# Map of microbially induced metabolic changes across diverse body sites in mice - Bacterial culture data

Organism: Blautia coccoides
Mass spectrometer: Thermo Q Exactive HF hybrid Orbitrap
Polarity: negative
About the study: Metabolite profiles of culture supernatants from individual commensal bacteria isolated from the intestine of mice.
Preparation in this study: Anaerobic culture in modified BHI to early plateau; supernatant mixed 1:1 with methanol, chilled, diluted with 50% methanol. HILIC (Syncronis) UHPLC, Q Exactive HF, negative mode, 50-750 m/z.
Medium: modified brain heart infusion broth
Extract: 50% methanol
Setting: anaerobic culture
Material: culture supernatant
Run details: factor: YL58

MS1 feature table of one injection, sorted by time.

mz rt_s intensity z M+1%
116.035 35 1.7e4 - -
215.867 35 1.5e4 - -
299.918 35 1.5e4 - -
248.843 35 1.4e4 - -
270.941 35 1.4e4 - -
188.932 35 1.3e4 - -
205.839 36 8.1e4 - -
207.836 36 7.7e4 - -
195.811 36 4.5e4 - -
213.888 36 3.5e4 - -
125.873 36 2.4e4 - -
209.833 36 2.2e4 - -
269.836 36 1.7e4 - -
254.878 36 1.4e4 - -
92.928 36 1.3e4 - -
215.885 37 2.1e4 - -
271.834 37 1.7e4 - -
196.810 37 1.5e4 - -
297.732 38 5.1e4 1 14
295.735 38 4.0e4 1 15
257.818 38 1.5e4 - -
255.821 38 1.3e4 - -
156.012 38 9.3e4 1 6
167.836 38 3.7e4 - -
169.833 38 3.3e4 - -
230.868 38 2.8e4 - -
291.784 38 2.4e4 - -
131.944 38 2.3e4 - -
293.781 38 2.3e4 - -
171.831 38 1.7e4 - -
232.824 38 1.3e4 - -
249.842 38 1.2e4 - -
298.855 38 1.2e4 - -
153.868 39 8.2e4 - -
155.865 39 5.2e4 - -
236.816 39 4.5e4 - -
159.011 39 3.5e4 - -
169.834 39 1.9e4 - -
245.848 39 1.8e4 - -
121.029 40 8.8e4 - -
166.050 40 5.9e4 1 7
431.182 40 4.2e4 1 28
141.019 40 3.3e4 - -
138.019 40 2.7e4 - -
112.040 40 2.1e4 - -
123.008 40 1.5e4 - -
200.092 41 9.9e4 - -
195.113 41 7.7e4 1 8
146.923 41 6.0e4 - -
192.928 41 5.7e4 - -
152.035 41 5.6e4 - -
157.011 41 4.8e4 - -
84.009 41 4.7e4 - -
139.944 41 4.2e4 - -
131.071 41 4.2e4 - -
132.900 41 3.4e4 - -
214.086 41 2.9e4 - -
184.934 41 2.7e4 - -
84.990 41 2.6e4 - -
156.102 41 2.4e4 - -
90.933 41 2.3e4 - -
148.918 41 2.1e4 - -
194.923 41 1.9e4 - -
87.008 41 1.7e4 - -
137.891 41 1.7e4 - -
208.097 41 1.6e4 - -
135.894 41 8.4e4 - -
110.036 41 5.1e4 - -
100.926 41 4.9e4 - -
170.045 41 4.2e4 - -
200.128 41 3.7e4 - -
181.097 41 3.3e4 - -
180.066 41 2.3e4 - -
73.970 41 1.8e4 - -
133.014 41 1.8e4 - -
138.055 41 1.7e4 - -
192.066 41 1.6e4 - -
88.988 41 1.5e4 - -
191.019 41 1.5e4 - -
152.071 41 1.3e4 - -
144.066 41 1.3e4 - -
150.889 41 1.3e4 - -
201.801 42 8.6e4 - -
187.097 42 7.7e4 - -
182.988 42 7.7e4 - -
329.232 42 7.1e4 1 18
297.732 42 5.4e4 - -
193.815 42 4.8e4 - -
100.952 42 4.6e4 - -
295.735 42 4.5e4 - -
139.001 42 4.3e4 - -
126.997 42 4.0e4 - -
145.050 42 3.7e4 - -
229.097 42 3.5e4 - -
141.020 42 3.5e4 - -
146.927 42 3.3e4 - -
228.066 42 2.8e4 - -
160.841 42 2.7e4 - -
115.944 42 2.5e4 - -
162.838 42 2.4e4 - -
128.928 42 2.4e4 - -
228.993 42 1.9e4 - -
144.955 42 1.8e4 - -
176.071 42 1.8e4 - -
177.040 42 1.8e4 - -
212.910 42 1.7e4 - -
263.771 42 1.7e4 - -
261.774 42 1.5e4 - -
314.833 42 1.5e4 - -
386.170 42 1.4e4 - -
340.165 42 1.3e4 - -
202.881 42 1.1e4 - -
107.956 43 9.1e4 - -
273.901 43 6.9e4 - -
253.793 43 6.4e4 - -
245.848 43 6.2e4 - -
100.914 43 4.9e4 - -
199.850 43 4.9e4 - -
232.824 43 4.1e4 - -
334.744 43 4.0e4 1 27
255.790 43 4.0e4 - -
129.936 43 2.9e4 - -
115.897 43 2.8e4 - -
163.897 43 2.7e4 - -
353.717 43 2.6e4 - -
299.729 43 2.2e4 - -
121.004 43 2.0e4 - -
144.891 43 2.0e4 - -
218.824 43 1.8e4 - -
119.907 43 1.8e4 - -
355.714 43 1.7e4 - -
269.787 43 1.7e4 - -
100.927 43 1.7e4 - -
220.813 43 1.6e4 - -
290.852 43 1.6e4 - -
219.832 43 1.6e4 - -
228.853 43 1.3e4 - -
369.712 43 1.2e4 - -
263.821 43 1.2e4 - -
271.784 43 1.1e4 - -
198.863 44 9.2e4 - -
94.004 44 8.0e4 - -
194.905 44 7.3e4 - -
232.931 44 5.6e4 1 11
202.856 44 4.6e4 - -
118.926 44 4.5e4 - -
100.952 44 4.4e4 1 11
100.946 44 3.2e4 - -
115.943 44 2.6e4 - -
242.853 44 2.6e4 - -
307.879 44 2.5e4 1 34
176.874 44 2.4e4 - -
230.868 44 2.1e4 - -
180.890 44 2.1e4 - -
300.783 44 1.8e4 1 31
144.955 44 1.7e4 - -
218.816 44 1.7e4 - -
390.869 44 1.5e4 - -
131.944 44 1.4e4 - -
291.784 44 1.4e4 - -
188.941 44 1.4e4 - -
114.934 44 9.5e4 - -
157.900 44 8.8e4 - -
399.700 44 5.0e4 1 43
229.936 44 2.0e4 - -
169.904 44 1.5e4 - -
135.019 44 1.1e4 - -
186.924 45 2.0e4 - -
417.703 45 1.7e4 - -
140.931 45 1.7e4 - -
141.923 45 1.6e4 - -
226.829 46 5.3e4 - -
416.702 46 3.1e4 - -
328.778 46 1.3e4 1 29
100.926 46 1.2e4 - -
316.777 47 6.7e4 1 32
275.832 47 5.6e4 - -
217.853 47 3.6e4 1 5
277.830 47 2.4e4 - -
214.858 47 1.8e4 - -
284.840 47 1.2e4 1 17
256.845 47 1.2e4 - -
183.897 47 8.0e4 - -
185.895 47 3.5e4 - -
137.905 47 3.3e4 - -
185.894 47 2.6e4 - -
206.903 47 2.4e4 - -
299.775 47 2.2e4 - -
57.975 47 1.6e4 - -
235.895 47 1.3e4 - -
139.903 47 1.2e4 - -
224.802 48 1.0e5 - -
244.003 48 9.4e4 - -
178.880 48 8.0e4 - -
318.736 48 6.4e4 - -
249.807 48 6.1e4 - -
121.913 48 4.0e4 - -
226.801 48 3.4e4 - -
93.009 48 2.3e4 - -
234.831 48 2.2e4 - -
